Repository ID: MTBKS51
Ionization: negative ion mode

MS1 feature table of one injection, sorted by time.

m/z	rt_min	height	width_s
190.873	18.72	5.2e0	4
103.919	18.73	1.5e1	10
352.840	18.73	1.0e1	4
180.896	18.74	1.0e1	6
187.947	18.74	4.1e0	4
177.860	18.74	4.1e0	2
148.902	18.75	2.0e0	5
351.836	18.76	3.0e0	3
423.781	18.76	2.0e0	5
134.984	18.76	1.7e1	7
156.889	18.76	8.1e0	3
178.978	18.77	1.0e1	5
263.860	18.78	2.0e1	5
136.908	18.78	5.1e0	2
254.830	18.78	4.1e0	7
392.790	18.78	2.0e0	4
146.939	18.79	2.7e1	14
174.875	18.79	1.9e1	7
134.869	18.79	9.1e0	5
164.893	18.80	8.1e0	9
132.865	18.81	6.1e0	4
100.936	18.81	4.1e0	4
144.900	18.82	4.1e0	6
126.880	18.82	3.0e0	4
164.899	18.83	1.0e1	6
184.006	18.83	2.0e0	4
143.938	18.83	2.0e0	6
206.972	18.84	2.1e1	10
150.912	18.84	8.1e0	5
140.895	18.84	3.0e0	4
638.660	18.84	2.0e0	6
183.014	18.86	1.7e1	6
134.864	18.87	9.1e0	5
118.988	18.87	8.1e0	6
190.926	18.87	2.0e1	3
160.888	18.87	1.1e1	5
105.934	18.87	6.1e0	3
117.924	18.87	5.1e0	3
172.873	18.88	9.6e0	3
136.909	18.88	7.3e0	5
136.870	18.88	5.1e0	4
161.895	18.89	7.1e0	5
186.882	18.89	6.1e0	4
158.891	18.89	4.1e0	5
101.939	18.91	6.1e0	5
570.712	18.91	5.1e0	4
146.934	18.92	2.4e1	5
619.993	18.92	3.0e0	3
162.893	18.93	1.8e1	9
152.898	18.93	9.1e0	5
102.946	18.94	3.7e1	10
146.938	18.94	2.3e1	5
467.761	18.95	4.1e0	5
118.942	18.95	4.1e0	3
387.792	18.96	5.1e0	4
104.929	18.96	3.0e0	3
182.898	18.96	3.0e0	3
160.890	18.97	1.4e1	3
162.982	18.98	1.7e1	26
100.927	18.98	5.2e0	5
420.774	18.98	7.1e0	6
176.850	18.99	6.1e0	4
294.846	18.99	4.1e0	4
134.984	19.00	1.1e1	3
170.869	19.01	3.0e0	3
173.873	19.02	2.0e1	5
183.013	19.02	1.9e1	6
162.896	19.02	1.6e1	6
435.705	19.02	2.0e0	3
180.898	19.03	1.2e1	7
101.937	19.03	4.4e0	3
126.875	19.03	3.0e0	4
190.925	19.04	2.0e1	12
102.947	19.04	3.5e1	26
336.825	19.04	2.0e0	3
216.831	19.04	2.0e0	4
206.973	19.06	2.5e1	9
103.921	19.06	1.4e1	12
145.924	19.06	1.2e1	6
307.855	19.06	1.2e1	3
146.935	19.08	2.3e1	16
125.872	19.08	3.0e0	6
150.909	19.09	5.6e0	4
236.923	19.09	3.0e0	3
134.862	19.09	7.1e0	6
173.872	19.10	1.6e1	6
178.980	19.10	1.3e1	7
118.990	19.10	9.1e0	6
218.874	19.11	1.0e1	9
164.894	19.11	7.7e0	3
174.881	19.12	8.7e0	5
142.899	19.12	2.0e0	4
183.012	19.13	1.5e1	6
262.855	19.13	1.2e1	9
160.892	19.13	7.1e0	7
440.824	19.13	4.1e0	4
352.853	19.14	9.1e0	4
152.900	19.14	8.0e0	3
118.943	19.14	2.0e0	4
116.926	19.15	1.3e1	13
